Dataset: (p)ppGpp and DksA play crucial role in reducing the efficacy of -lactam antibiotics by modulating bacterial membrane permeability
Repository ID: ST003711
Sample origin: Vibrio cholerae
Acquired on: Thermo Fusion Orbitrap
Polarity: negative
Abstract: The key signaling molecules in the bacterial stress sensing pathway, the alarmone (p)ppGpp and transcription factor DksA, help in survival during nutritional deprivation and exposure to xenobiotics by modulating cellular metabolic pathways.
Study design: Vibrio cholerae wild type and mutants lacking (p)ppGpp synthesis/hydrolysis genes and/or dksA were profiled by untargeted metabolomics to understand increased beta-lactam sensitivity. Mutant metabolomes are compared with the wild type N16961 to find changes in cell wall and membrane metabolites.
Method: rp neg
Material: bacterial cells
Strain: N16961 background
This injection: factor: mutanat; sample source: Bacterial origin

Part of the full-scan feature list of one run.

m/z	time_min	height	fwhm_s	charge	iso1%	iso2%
475.019	9.59	2.5e4	45	-	-	-
442.995	9.59	2.4e4	50	-	-	-
444.992	9.59	2.3e4	48	-	-	-
547.057	9.59	2.2e4	23	-	-	-
535.021	9.59	2.2e4	61	-	-	-
258.916	9.59	1.9e4	475	-	-	-
389.005	9.59	1.8e4	14	-	-	-
493.029	9.59	1.8e4	43	-	-	-
407.014	9.59	1.8e4	62	-	-	-
498.984	9.59	1.7e4	34	-	-	-
413.022	9.59	1.6e4	27	-	-	-
489.035	9.59	1.6e4	21	-	-	-
581.043	9.59	1.6e4	16	-	-	-
536.981	9.59	1.5e4	39	-	-	-
499.040	9.59	1.5e4	16	-	-	-
577.031	9.59	1.5e4	77	-	-	-
615.008	9.62	3.5e4	39	-	-	-
583.002	9.62	3.5e4	46	-	-	-
508.986	9.62	3.5e4	48	-	-	-
565.011	9.62	3.5e4	61	-	-	-
511.001	9.62	3.5e4	37	-	-	-
665.042	9.62	3.3e4	30	-	-	-
488.998	9.62	3.2e4	54	-	-	-
550.996	9.62	3.2e4	57	-	-	-
457.009	9.62	3.1e4	29	-	-	-
561.017	9.62	3.1e4	39	-	-	-
547.021	9.62	3.0e4	55	-	-	-
647.015	9.62	2.8e4	41	-	-	-
600.993	9.62	2.7e4	36	-	-	-
479.014	9.62	2.5e4	55	-	-	-
456.991	9.62	2.4e4	55	-	-	-
507.026	9.62	2.4e4	34	-	-	-
571.002	9.62	2.4e4	46	-	-	-
559.020	9.62	2.3e4	36	-	-	-
527.014	9.62	2.3e4	62	-	-	-
506.989	9.62	2.3e4	39	-	-	-
545.042	9.62	2.1e4	45	-	-	-
599.034	9.62	2.0e4	32	-	-	-
595.022	9.62	1.8e4	77	-	-	-
517.030	9.62	1.8e4	48	-	-	-
378.983	9.62	1.8e4	23	-	-	-
593.043	9.62	1.8e4	37	-	-	-
675.046	9.62	1.7e4	29	-	-	-
521.023	9.62	1.6e4	54	-	-	-
525.035	9.62	1.5e4	30	-	-	-
543.046	9.62	1.5e4	37	-	-	-
579.063	9.62	1.5e4	27	-	-	-
471.025	9.62	1.4e4	30	-	-	-
631.003	9.62	1.4e4	21	-	-	-
521.042	9.62	1.3e4	7	-	-	-
432.992	9.65	3.5e4	53	-	-	-
416.997	9.65	3.4e4	41	-	-	-
613.029	9.65	3.4e4	39	-	-	-
413.003	9.65	2.8e4	29	-	-	-
545.005	9.65	2.7e4	57	-	-	-
450.982	9.65	2.7e4	41	-	-	-
431.012	9.65	2.7e4	29	-	-	-
629.024	9.65	2.6e4	46	-	-	-
525.017	9.65	2.6e4	39	-	-	-
679.021	9.65	2.5e4	37	-	-	-
476.998	9.65	2.3e4	45	-	-	-
348.990	9.65	2.3e4	16	-	-	-
679.057	9.65	2.2e4	36	-	-	-
491.014	9.65	2.2e4	46	-	-	-
476.980	9.65	2.1e4	41	-	-	-
568.987	9.65	2.1e4	48	-	-	-
326.904	9.65	2.1e4	126	-	-	-
320.978	9.65	2.1e4	34	-	-	-
486.984	9.65	1.9e4	57	-	-	-
643.039	9.65	1.9e4	37	-	-	-
509.024	9.65	1.9e4	52	-	-	-
541.030	9.65	1.7e4	45	-	-	-
629.060	9.65	1.6e4	34	-	-	-
627.028	9.65	1.6e4	59	-	-	-
625.029	9.65	1.6e4	39	-	-	-
663.009	9.65	1.6e4	45	-	-	-
549.036	9.65	1.5e4	18	-	-	-
418.976	9.65	1.5e4	25	-	-	-
555.026	9.65	1.3e4	25	-	-	-
527.051	9.65	1.3e4	20	-	-	-
615.045	9.68	3.1e4	39	-	-	-
482.989	9.68	3.1e4	46	-	-	-
632.999	9.68	2.9e4	36	-	-	-
563.032	9.68	2.9e4	52	-	-	-
449.005	9.68	2.9e4	86	-	-	-
404.997	9.68	2.8e4	45	-	-	-
414.982	9.68	2.8e4	21	-	-	-
595.002	9.68	2.5e4	41	-	-	-
538.996	9.68	2.5e4	54	-	-	-
425.004	9.68	2.4e4	55	-	-	-
412.985	9.68	2.3e4	41	-	-	-
495.027	9.68	1.9e4	87	-	-	-
523.020	9.68	1.7e4	45	-	-	-
645.018	9.68	1.6e4	71	-	-	-
650.991	9.68	1.5e4	37	-	-	-
641.004	9.68	1.4e4	37	-	-	-
609.053	9.68	1.2e4	9	-	-	-
590.989	9.71	3.4e4	32	-	-	-
514.995	9.71	3.4e4	50	-	-	-
631.020	9.71	3.3e4	41	-	-	-
649.011	9.71	3.3e4	39	-	-	-
697.048	9.71	3.0e4	34	-	-	-
430.994	9.71	2.9e4	32	-	-	-
495.007	9.71	2.8e4	36	-	-	-
520.986	9.71	2.8e4	39	-	-	-
665.005	9.71	2.8e4	39	-	-	-
715.039	9.71	2.7e4	32	-	-	-
645.036	9.71	2.6e4	36	-	-	-
603.008	9.71	2.5e4	41	-	-	-
446.988	9.71	2.4e4	36	-	-	-
558.983	9.71	2.3e4	37	-	-	-
711.027	9.71	2.3e4	34	-	-	-
422.988	9.71	2.3e4	34	-	-	-
589.030	9.71	2.3e4	36	-	-	-
585.018	9.71	2.3e4	39	-	-	-
593.005	9.71	1.9e4	45	-	-	-
539.033	9.71	1.9e4	37	-	-	-
575.033	9.71	1.8e4	25	-	-	-
729.018	9.71	1.8e4	34	-	-	-
577.048	9.71	1.8e4	37	-	-	-
644.999	9.71	1.8e4	39	-	-	-
588.992	9.71	1.8e4	39	-	-	-
691.021	9.71	1.8e4	25	-	-	-
620.999	9.71	1.6e4	41	-	-	-
162.839	9.71	1.6e4	39	-	-	-
460.986	9.71	1.6e4	30	-	-	-
402.981	9.71	1.5e4	18	-	-	-
892.455	9.71	1.5e4	25	-	-	-
673.030	9.71	1.5e4	32	-	-	-
709.012	9.71	1.4e4	21	-	-	-
469.009	9.74	3.3e4	32	-	-	-
579.008	9.74	3.2e4	39	-	-	-
509.004	9.74	2.6e4	37	-	-	-
489.016	9.74	2.5e4	34	-	-	-
661.030	9.74	2.4e4	29	-	-	-
695.033	9.74	2.4e4	34	-	-	-
697.011	9.74	2.3e4	36	-	-	-
627.008	9.74	2.2e4	43	-	-	-
643.020	9.74	2.1e4	41	-	-	-
477.017	9.74	1.9e4	70	-	-	-
627.045	9.74	1.8e4	43	-	-	-
659.051	9.74	1.8e4	29	-	-	-
641.024	9.74	1.7e4	39	-	-	-
573.017	9.74	1.6e4	45	-	-	-
677.005	9.74	1.5e4	37	-	-	-
223.000	9.74	1.4e4	7	-	-	-
746.452	9.74	1.4e4	20	-	-	-
434.987	9.77	3.0e4	36	-	-	-
663.026	9.77	2.9e4	37	-	-	-
513.017	9.77	2.6e4	78	-	-	-
562.995	9.77	2.5e4	46	-	-	-
478.995	9.77	2.4e4	52	-	-	-
593.024	9.77	2.2e4	41	-	-	-
609.017	9.77	2.1e4	52	-	-	-
575.014	9.77	2.0e4	41	-	-	-
406.976	9.77	2.0e4	37	-	-	-
459.327	9.77	2.0e4	27	-	-	-
398.987	9.77	2.0e4	21	-	-	-
544.986	9.77	1.9e4	34	-	-	-
567.027	9.77	1.9e4	45	-	-	-
462.982	9.77	1.8e4	36	-	-	-
515.031	9.77	1.7e4	23	-	-	-
646.995	9.77	1.5e4	29	-	-	-
474.982	9.77	1.5e4	39	-	-	-
180.900	9.77	1.3e4	12	-	-	-
577.011	9.80	2.5e4	52	-	-	-
611.014	9.80	2.3e4	46	-	-	-
541.011	9.80	2.2e4	50	-	-	-
539.014	9.80	2.2e4	41	-	-	-
481.012	9.80	2.1e4	94	-	-	-
653.005	9.80	1.9e4	41	-	-	-
640.986	9.80	1.6e4	27	-	-	-
573.036	9.80	1.3e4	16	-	-	-
682.997	9.80	1.3e4	32	-	-	-
466.994	9.83	2.9e4	36	-	-	-
532.986	9.83	2.3e4	37	-	-	-
501.017	9.83	2.0e4	57	-	-	-
516.993	9.83	1.8e4	84	-	-	-
591.027	9.83	1.8e4	52	-	-	-
530.989	9.83	1.7e4	62	-	-	-
551.013	9.86	3.3e4	37	-	-	-
475.000	9.86	3.2e4	34	-	-	-
249.153	9.86	3.2e4	11	-	-	-
507.007	9.86	3.1e4	39	-	-	-
410.988	9.86	2.9e4	29	-	-	-
533.022	9.86	2.7e4	36	-	-	-
519.007	9.86	2.3e4	39	-	-	-
557.005	9.86	2.3e4	45	-	-	-
617.024	9.86	2.0e4	39	-	-	-
557.023	9.86	1.9e4	41	-	-	-
494.989	9.86	1.9e4	37	-	-	-
693.037	9.86	1.9e4	36	-	-	-
704.998	9.86	1.9e4	30	-	-	-
591.008	9.86	1.8e4	41	-	-	-
488.980	9.86	1.8e4	37	-	-	-
699.007	9.86	1.8e4	34	-	-	-
659.014	9.86	1.8e4	45	-	-	-
500.979	9.86	1.8e4	39	-	-	-
661.066	9.86	1.6e4	27	-	-	-
603.045	9.86	1.5e4	21	-	-	-
657.036	9.86	1.5e4	25	-	-	-
747.046	9.86	1.4e4	18	-	-	-
496.985	9.86	1.4e4	29	-	-	-
623.014	9.86	1.4e4	39	-	-	-
751.488	9.86	1.4e4	20	-	-	-
799.454	9.86	1.2e4	39	-	-	-
661.465	9.89	3.5e4	36	-	-	-
487.000	9.89	3.3e4	39	-	-	-
531.007	9.89	3.2e4	39	-	-	-
701.023	9.89	3.2e4	34	-	-	-
378.981	9.89	2.9e4	9	-	-	-
504.991	9.89	2.8e4	37	-	-	-
358.975	9.89	2.7e4	11	-	-	-
681.017	9.89	2.6e4	41	-	-	-
553.011	9.89	2.6e4	52	-	-	-
634.995	9.89	2.5e4	36	-	-	-
629.005	9.89	2.4e4	43	-	-	-
595.039	9.89	2.4e4	39	-	-	-
602.989	9.89	2.4e4	30	-	-	-
635.015	9.89	2.4e4	36	-	-	-
492.991	9.89	2.3e4	39	-	-	-
583.019	9.89	2.3e4	39	-	-	-
607.020	9.89	2.3e4	39	-	-	-
560.998	9.89	2.2e4	43	-	-	-
625.011	9.89	2.1e4	39	-	-	-
677.042	9.89	2.0e4	39	-	-	-
713.023	9.89	2.0e4	41	-	-	-
675.026	9.89	1.9e4	37	-	-	-
576.992	9.89	1.9e4	32	-	-	-
672.992	9.89	1.8e4	30	-	-	-
554.989	9.89	1.7e4	23	-	-	-
565.028	9.89	1.7e4	30	-	-	-
603.026	9.89	1.7e4	29	-	-	-
614.989	9.89	1.7e4	41	-	-	-
570.983	9.89	1.6e4	32	-	-	-
553.028	9.89	1.5e4	32	-	-	-
612.993	9.89	1.5e4	39	-	-	-
765.036	9.89	1.5e4	18	-	-	-
608.999	9.89	1.5e4	27	-	-	-
631.002	9.89	1.5e4	27	-	-	-
653.042	9.89	1.4e4	25	-	-	-
631.039	9.89	1.4e4	27	-	-	-
643.001	9.89	1.4e4	23	-	-	-
633.017	9.89	1.4e4	34	-	-	-
524.980	9.89	1.3e4	16	-	-	-
745.029	9.89	1.3e4	29	-	-	-
527.031	9.89	1.3e4	12	-	-	-
617.004	9.92	3.5e4	41	-	-	-
596.998	9.92	2.9e4	41	-	-	-
543.007	9.92	2.9e4	43	-	-	-
564.992	9.92	2.8e4	43	-	-	-
499.001	9.92	2.8e4	41	-	-	-
552.992	9.92	2.7e4	41	-	-	-
526.995	9.92	2.4e4	39	-	-	-
571.019	9.92	2.2e4	34	-	-	-
733.030	9.92	2.2e4	34	-	-	-
751.020	9.92	2.1e4	27	-	-	-
621.036	9.92	2.1e4	30	-	-	-
661.011	9.92	2.0e4	36	-	-	-
667.001	9.92	1.9e4	43	-	-	-
639.027	9.92	1.8e4	37	-	-	-
582.983	9.92	1.8e4	34	-	-	-
545.024	9.92	1.8e4	82	-	-	-
574.995	9.92	1.6e4	30	-	-	-
556.986	9.92	1.6e4	30	-	-	-
580.987	9.92	1.4e4	30	-	-	-
639.007	9.92	1.4e4	34	-	-	-
585.034	9.92	1.3e4	18	-	-	-
526.977	9.92	1.3e4	18	-	-	-
512.979	9.92	1.3e4	23	-	-	-
512.998	9.95	2.6e4	62	-	-	-
559.002	9.95	2.5e4	41	-	-	-
524.998	9.95	2.5e4	43	-	-	-
528.992	9.95	2.4e4	39	-	-	-
536.998	9.95	2.3e4	45	-	-	-
719.014	9.95	2.3e4	34	-	-	-
566.988	9.95	1.6e4	34	-	-	-
452.978	9.95	1.6e4	27	-	-	-
649.030	9.95	1.5e4	32	-	-	-
228.991	9.95	1.4e4	27	-	-	-
731.014	9.95	1.4e4	34	-	-	-
737.004	9.95	1.4e4	25	-	-	-
569.004	9.98	2.8e4	37	-	-	-
472.984	9.98	2.5e4	37	-	-	-
589.010	9.98	2.4e4	29	-	-	-
601.010	9.98	2.3e4	34	-	-	-
773.534	9.98	2.2e4	34	-	-	-
703.512	9.98	1.6e4	23	-	-	-
679.001	9.98	1.5e4	29	-	-	-
693.017	9.98	1.5e4	37	-	-	-
671.033	9.98	1.2e4	29	-	-	-
450.263	10.01	2.9e4	21	-	-	-
548.998	10.01	2.8e4	46	-	-	-
773.470	10.01	2.2e4	37	-	-	-
563.015	10.01	2.1e4	80	-	-	-
581.005	10.01	2.1e4	71	-	-	-
174.002	10.01	1.9e4	43	-	-	-
855.462	10.01	1.9e4	32	-	-	-
621.016	10.01	1.8e4	34	-	-	-
484.984	10.01	1.8e4	36	-	-	-
542.989	10.01	1.6e4	46	-	-	-
598.996	10.01	1.5e4	55	-	-	-
769.011	10.01	1.1e4	18	-	-	-
683.014	10.01	1.1e4	18	-	-	-
918.471	10.04	2.6e4	27	-	-	-
813.490	10.04	2.5e4	27	-	-	-
586.994	10.04	1.9e4	27	-	-	-
607.001	10.04	1.9e4	36	-	-	-
722.494	10.04	1.4e4	36	-	-	-
160.976	10.04	1.4e4	28	-	-	-
247.001	10.04	1.3e4	16	-	-	-
510.981	10.04	1.1e4	18	-	-	-
327.192	10.04	1.1e4	23	-	-	-
610.995	10.04	1.0e4	14	-	-	-
393.172	10.07	3.0e4	46	-	-	-
522.982	10.07	1.6e4	25	-	-	-
218.989	10.07	1.2e4	18	-	-	-
689.023	10.07	1.2e4	25	-	-	-
306.999	10.07	1.0e4	43	-	-	-
183.066	10.13	3.3e4	50	-	-	-
377.273	10.13	2.1e4	27	-	-	-
146.923	10.13	2.0e4	75	-	-	-
159.979	10.13	1.6e4	27	-	-	-
332.998	10.13	1.3e4	23	-	-	-
302.987	10.13	1.2e4	35	-	-	-
702.508	10.16	3.4e4	36	-	-	-
799.486	10.16	2.6e4	25	1	46	-
742.540	10.16	1.9e4	23	-	-	-
619.000	10.16	1.8e4	21	-	-	-
840.454	10.16	1.6e4	18	-	-	-
783.026	10.16	1.2e4	23	-	-	-
256.986	10.16	1.2e4	37	-	-	-
262.992	10.16	1.1e4	19	-	-	-
335.014	10.16	1.0e4	12	-	-	-
722.507	10.16	9.3e3	12	-	-	-
772.467	10.19	3.5e4	21	-	-	-
647.456	10.19	1.3e4	20	-	-	-
385.011	10.19	1.1e4	12	-	-	-
417.017	10.19	1.0e4	19	-	-	-
695.014	10.19	9.5e3	12	-	-	-
777.504	10.22	3.2e4	18	1	47	-
675.008	10.22	1.6e4	28	-	-	-
775.551	10.22	1.5e4	23	-	-	-
561.271	10.22	1.5e4	7	-	-	-
814.494	10.22	1.4e4	43	-	-	-
286.996	10.22	8.8e3	18	-	-	-
469.110	10.28	2.6e4	9	-	-	-
395.106	10.31	2.5e4	9	-	-	-
79.957	10.31	2.1e4	7	-	-	-
379.128	10.31	2.0e4	9	-	-	-
96.960	10.31	2.0e4	7	-	-	-
325.104	10.31	1.5e4	7	-	-	-
264.895	10.31	1.3e4	7	-	-	-
391.094	10.31	8.1e3	7	-	-	-
307.159	10.33	2.1e4	9	-	-	-
530.562	10.33	8.5e3	7	-	-	-
377.162	10.33	6.5e3	7	-	-	-
70.117	10.36	2.0e4	9	-	-	-
351.291	10.36	1.4e4	9	-	-	-
585.290	10.36	1.3e4	11	-	-	-
271.227	10.36	8.4e3	9	-	-	-
563.308	10.36	4.3e3	7	-	-	-
91.014	10.39	8.2e3	14	-	-	-
269.002	10.39	5.5e3	11	-	-	-
175.959	10.39	5.1e3	9	-	-	-
382.131	10.42	3.1e4	9	-	-	-
355.112	10.42	1.9e4	9	-	-	-
501.115	10.42	1.3e4	9	-	-	-
253.145	10.42	9.7e3	37	-	-	-
298.522	10.42	8.5e3	7	-	-	-
295.794	10.42	7.6e3	7	-	-	-
297.089	10.45	1.7e4	14	-	-	-
427.111	10.45	8.1e3	9	-	-	-
851.487	10.48	2.0e4	18	-	-	-
323.260	10.48	1.9e4	7	-	-	-
321.153	10.48	1.1e4	25	-	-	-
533.005	10.48	8.6e3	14	-	-	-
371.244	10.48	8.4e3	21	-	-	-
397.011	10.48	6.6e3	20	-	-	-
615.008	10.48	6.4e3	14	-	-	-
274.996	10.48	6.4e3	25	-	-	-
840.455	10.48	6.1e3	14	-	-	-
267.197	10.51	3.2e4	5	-	-	-
511.304	10.51	2.9e4	9	1	32	-
744.556	10.51	2.0e4	27	-	-	-
676.493	10.51	1.7e4	16	1	42	-
251.093	10.51	1.2e4	41	-	-	-
655.001	10.51	1.0e4	9	-	-	-
317.023	10.51	7.9e3	16	-	-	-
549.017	10.51	7.6e3	18	-	-	-
437.004	10.51	7.2e3	36	-	-	-
499.002	10.51	7.0e3	18	-	-	-
396.991	10.51	7.0e3	25	-	-	-
227.011	10.51	6.9e3	18	-	-	-
470.988	10.51	6.7e3	20	-	-	-
548.999	10.51	6.5e3	12	-	-	-
361.010	10.51	6.5e3	11	-	-	-
481.012	10.51	6.5e3	23	-	-	-
531.008	10.51	6.0e3	16	-	-	-
529.011	10.51	5.7e3	18	-	-	-
